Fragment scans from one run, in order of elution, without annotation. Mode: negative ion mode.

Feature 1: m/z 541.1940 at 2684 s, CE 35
> 391.2143,13
> 497.3224,5
> 523.1796,100

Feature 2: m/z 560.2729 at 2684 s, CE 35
> 298.2105,4
> 445.3818,11
> 479.5377,10
> 525.3195,100
> 526.3152,37
> 542.3063,58
> 543.2971,27

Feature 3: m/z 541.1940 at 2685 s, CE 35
> 391.1929,13
> 497.3929,4
> 523.1876,100

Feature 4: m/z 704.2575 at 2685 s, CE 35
> 391.2572,14
> 659.4223,5
> 668.2035,18
> 673.3962,7
> 685.5727,16
> 686.3068,100

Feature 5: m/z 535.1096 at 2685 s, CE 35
> 172.9399,5
> 276.1390,4
> 341.1591,22
> 367.0887,14
> 435.1230,5
> 472.3428,5
> 490.4126,11
> 491.4269,6
> 504.3572,100
> 505.4460,24
> 516.2855,21
> 517.4245,18

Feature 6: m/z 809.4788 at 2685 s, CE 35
> 383.3069,22
> 384.2558,6
> 469.3682,13
> 482.3790,20
> 483.4224,7
> 562.3669,95
> 563.4094,34
> 580.3748,31
> 581.4509,10
> 734.4712,8
> 735.4547,5
> 765.4578,5
> 766.5256,5
> 791.4547,100
> 792.4338,77

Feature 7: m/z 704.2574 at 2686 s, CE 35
> 391.1743,18
> 659.4158,8
> 660.5513,5
> 668.4035,17
> 673.4999,11
> 674.5161,6
> 685.5662,21
> 686.3106,100

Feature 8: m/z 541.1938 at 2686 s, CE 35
> 391.2913,13
> 497.5314,4
> 523.2209,100

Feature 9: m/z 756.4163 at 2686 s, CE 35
> 496.3182,7
> 712.6096,8
> 738.5151,100

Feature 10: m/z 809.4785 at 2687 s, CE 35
> 354.3229,6
> 383.2870,19
> 384.4335,7
> 451.4349,4
> 469.3234,20
> 482.4095,22
> 483.4240,6
> 562.3557,86
> 563.3392,38
> 580.3301,33
> 581.3375,12
> 734.4448,11
> 735.4963,7
> 766.5015,6
> 791.4354,100
> 792.4982,97

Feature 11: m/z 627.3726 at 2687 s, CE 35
> 398.3273,20
> 496.3835,7
> 583.4613,12
> 596.3849,4
> 608.4536,19
> 609.4417,100
> 617.7906,5

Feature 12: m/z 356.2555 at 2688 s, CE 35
> 130.0276,100
> 225.1554,60
> 312.3042,46

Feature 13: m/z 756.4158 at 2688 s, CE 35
> 496.2919,7
> 712.5222,5
> 738.4295,100

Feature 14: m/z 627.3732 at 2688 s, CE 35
> 398.3506,19
> 496.3655,5
> 583.4709,8
> 608.4345,12
> 609.4417,100

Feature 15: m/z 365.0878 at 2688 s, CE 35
> 157.0766,6
> 159.0030,12
> 171.0793,16
> 195.0578,5
> 201.0742,44
> 202.0262,100
> 203.0082,36
> 213.1091,39
> 215.1061,6
> 227.1058,9
> 231.1136,25
> 243.1330,4
> 245.1356,22
> 275.0474,46

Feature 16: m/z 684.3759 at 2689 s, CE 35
> 305.2029,7
> 323.1491,8
> 325.1523,6
> 326.2282,25
> 356.1917,10
> 374.2258,19
> 422.3600,6
> 425.3894,9
> 535.3912,13
> 553.3248,100
> 568.4401,6
> 639.4126,9
> 640.5386,17
> 649.4675,11
> 665.6141,22
> 666.4855,14
> 667.5356,14
> 674.5759,6

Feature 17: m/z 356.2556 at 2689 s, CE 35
> 130.0003,100
> 225.1374,63
> 312.3875,45

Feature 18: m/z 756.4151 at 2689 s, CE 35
> 496.3972,5
> 712.5572,5
> 738.4637,100

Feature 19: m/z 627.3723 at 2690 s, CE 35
> 398.3481,22
> 496.2781,7
> 583.4839,6
> 608.3262,11
> 609.4420,100

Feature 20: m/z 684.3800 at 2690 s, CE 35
> 323.1929,8
> 325.2057,6
> 326.2879,29
> 356.3153,10
> 374.2333,19
> 422.3623,10
> 425.3015,10
> 471.3490,8
> 509.3913,8
> 535.3747,14
> 553.3039,100
> 639.3402,12
> 640.4057,28
> 649.3748,13
> 665.5982,24
> 666.4107,31
> 667.4384,14
> 674.5515,7

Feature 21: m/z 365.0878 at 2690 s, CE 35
> 156.9911,6
> 159.0287,13
> 171.0455,17
> 195.0192,4
> 201.0050,44
> 201.9866,100
> 203.0661,29
> 213.0289,41
> 227.0713,13
> 231.0630,21
> 243.0137,5
> 245.1312,21
> 275.0482,45

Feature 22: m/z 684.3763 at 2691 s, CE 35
> 305.2497,7
> 323.2624,6
> 325.2679,6
> 326.2506,25
> 356.2595,6
> 374.2347,22
> 422.3425,7
> 425.3734,12
> 535.3729,12
> 536.4095,5
> 553.3287,100
> 568.3640,6
> 639.4949,13
> 640.4645,19
> 649.4312,7
> 665.3401,21
> 666.2977,25
> 667.4904,16

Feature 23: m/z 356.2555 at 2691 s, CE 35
> 129.9561,100
> 225.1224,68
> 312.2863,43

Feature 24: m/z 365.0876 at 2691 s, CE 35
> 156.9948,7
> 159.0793,11
> 170.9605,18
> 195.0590,4
> 201.0309,42
> 202.0043,100
> 203.0201,32
> 213.0657,40
> 227.0536,14
> 231.0446,22
> 243.1370,4
> 245.1519,26
> 269.1482,5
> 275.1526,45

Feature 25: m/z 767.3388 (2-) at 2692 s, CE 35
> 441.3760,5
> 619.4668,9
> 637.3548,23
> 638.6473,18
> 705.2574,10
> 722.4672,8
> 723.3307,39
> 736.3945,100
> 737.4666,17
> 745.3699,97
> 748.8819,20
> 749.6223,35

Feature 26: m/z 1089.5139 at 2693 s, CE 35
> 723.4400,7
> 741.5251,7
> 772.6017,7
> 934.6975,4
> 1044.7563,6
> 1045.7581,8
> 1053.4951,11
> 1059.6641,6
> 1070.9993,37
> 1071.6033,100

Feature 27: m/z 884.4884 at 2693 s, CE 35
> 277.2386,5
> 382.2555,5
> 501.1741,9
> 518.3586,8
> 617.4274,4
> 670.4677,6
> 714.4463,100
> 840.5945,6
> 866.4997,11

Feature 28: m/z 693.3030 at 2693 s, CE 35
> 522.3566,28
> 602.3943,59
> 619.4183,7
> 631.4104,5
> 648.4239,8
> 649.4330,7
> 658.4243,6
> 659.3163,10
> 674.4179,22
> 675.3885,55
> 676.3525,100

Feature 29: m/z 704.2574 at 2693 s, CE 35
> 391.1749,13
> 668.2912,14
> 674.3492,5
> 686.2974,100
> 687.3827,25

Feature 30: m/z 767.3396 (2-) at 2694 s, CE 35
> 525.9399,5
> 619.3021,6
> 620.5565,5
> 637.4252,9
> 638.2348,6
> 722.5368,11
> 723.4802,7
> 728.1332,6
> 736.7431,90
> 737.4875,5
> 745.7744,100
> 746.6993,5
> 748.5065,17
> 749.4730,25
> 750.4246,5

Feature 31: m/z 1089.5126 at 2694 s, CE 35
> 723.4140,7
> 741.4604,9
> 1053.4476,10
> 1071.3965,100

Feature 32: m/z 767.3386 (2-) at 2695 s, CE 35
> 619.4963,6
> 637.4117,6
> 638.4080,6
> 707.4079,5
> 722.7014,5
> 723.5364,6
> 736.4772,100
> 737.6015,5
> 745.4223,92
> 748.6453,6
> 749.5179,20

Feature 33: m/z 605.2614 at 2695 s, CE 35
> 275.1584,15
> 301.2586,5
> 311.1497,11
> 319.1948,95
> 545.3218,13
> 560.2183,6
> 561.4398,8
> 575.3588,18
> 586.3132,23
> 587.3295,100

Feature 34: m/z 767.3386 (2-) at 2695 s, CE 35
> 727.8489,6
> 736.6422,98
> 745.6179,100
> 749.5089,12

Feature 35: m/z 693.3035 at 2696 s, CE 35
> 522.2958,32
> 579.4773,4
> 602.3806,63
> 619.3609,9
> 648.4924,10
> 649.4987,6
> 658.2805,5
> 659.3243,16
> 674.3187,24
> 675.5576,36
> 676.3422,100

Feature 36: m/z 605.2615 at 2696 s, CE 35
> 275.0926,11
> 301.2330,6
> 311.2167,9
> 319.1990,100
> 543.4252,4
> 545.3177,10
> 560.5812,6
> 561.4714,6
> 575.3600,22
> 586.4476,21
> 587.3511,94

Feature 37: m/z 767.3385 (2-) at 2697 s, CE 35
> 727.9974,5
> 736.6873,92
> 737.4063,4
> 745.6054,100
> 749.5294,11

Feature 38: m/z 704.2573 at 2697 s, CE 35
> 391.2124,13
> 668.3117,13
> 669.2609,6
> 686.2593,100
> 687.3189,37

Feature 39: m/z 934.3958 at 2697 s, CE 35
> 550.4132,4
> 898.4601,8
> 916.3657,100

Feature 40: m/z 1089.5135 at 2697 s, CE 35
> 724.4625,6
> 1054.3759,7
> 1072.4753,100

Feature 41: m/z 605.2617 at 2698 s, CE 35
> 275.1885,9
> 301.2661,6
> 311.2051,9
> 319.2553,100
> 545.4139,11
> 560.4372,5
> 561.3879,7
> 575.2953,17
> 586.5854,22
> 587.3397,93

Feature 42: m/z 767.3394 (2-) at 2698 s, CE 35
> 727.9661,7
> 736.6577,100
> 745.6091,89
> 749.5410,7

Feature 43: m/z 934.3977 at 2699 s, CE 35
> 550.3032,4
> 898.5652,8
> 916.3176,100

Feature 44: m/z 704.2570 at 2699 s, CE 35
> 391.1792,12
> 668.2838,17
> 686.2994,100
> 687.2655,22

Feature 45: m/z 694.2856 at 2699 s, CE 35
> 602.3041,6
> 676.2724,100

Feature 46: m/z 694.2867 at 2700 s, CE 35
> 602.3342,5
> 676.2487,100

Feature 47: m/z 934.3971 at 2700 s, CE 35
> 898.4538,10
> 916.3207,100

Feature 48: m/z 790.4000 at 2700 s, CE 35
> 535.4324,8
> 772.4292,100

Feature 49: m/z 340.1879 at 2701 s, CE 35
> 130.0506,34
> 166.0817,5
> 209.0565,100
> 223.1302,14
> 296.2179,22

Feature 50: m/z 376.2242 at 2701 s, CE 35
> 129.9919,100
> 153.0431,15
> 229.0244,4
> 240.2231,6
> 245.1547,32
> 315.2814,7
> 332.2444,33

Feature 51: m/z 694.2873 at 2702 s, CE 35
> 676.3080,100

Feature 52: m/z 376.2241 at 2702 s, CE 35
> 130.0440,100
> 153.0390,13
> 240.1286,9
> 245.2147,42
> 332.2845,29

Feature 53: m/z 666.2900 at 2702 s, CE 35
> 517.3279,4
> 522.3878,5
> 591.3140,8
> 605.2928,45
> 606.3124,24
> 631.4858,6
> 633.3754,13
> 634.3522,8
> 635.1480,4
> 636.3783,100
> 647.3457,16
> 648.4401,46

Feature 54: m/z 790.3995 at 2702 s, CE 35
> 535.4219,9
> 772.3723,100

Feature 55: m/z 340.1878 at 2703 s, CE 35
> 130.0934,30
> 209.0448,100
> 223.1057,16
> 296.2616,21

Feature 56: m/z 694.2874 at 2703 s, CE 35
> 676.3283,100
> 677.3067,32

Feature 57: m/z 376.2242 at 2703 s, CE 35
> 129.9919,100
> 152.9769,11
> 240.2321,7
> 245.1006,39
> 315.3100,7
> 332.3624,32

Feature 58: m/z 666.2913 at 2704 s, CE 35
> 522.3539,7
> 591.3535,6
> 605.3091,35
> 606.4513,9
> 631.3725,5
> 633.3427,11
> 634.6282,5
> 636.3581,100
> 647.4639,17
> 648.3801,38

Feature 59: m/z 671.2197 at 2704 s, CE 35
> 315.1422,21
> 403.1870,27
> 429.2857,49
> 447.1926,100
> 511.3445,4
> 609.2693,56
> 611.3669,46
> 626.5615,17
> 627.3287,97
> 635.2401,8
> 640.4668,8
> 641.6146,4
> 652.2978,32
> 653.3052,68

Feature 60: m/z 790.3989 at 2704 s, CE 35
> 535.4544,5
> 772.4003,100

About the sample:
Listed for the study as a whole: food metagenome, blank sample
Acquired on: LTQ-FT (Thermo Fisher Scientific)
Sample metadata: organism: food metagenome; food: Natto
Dataset: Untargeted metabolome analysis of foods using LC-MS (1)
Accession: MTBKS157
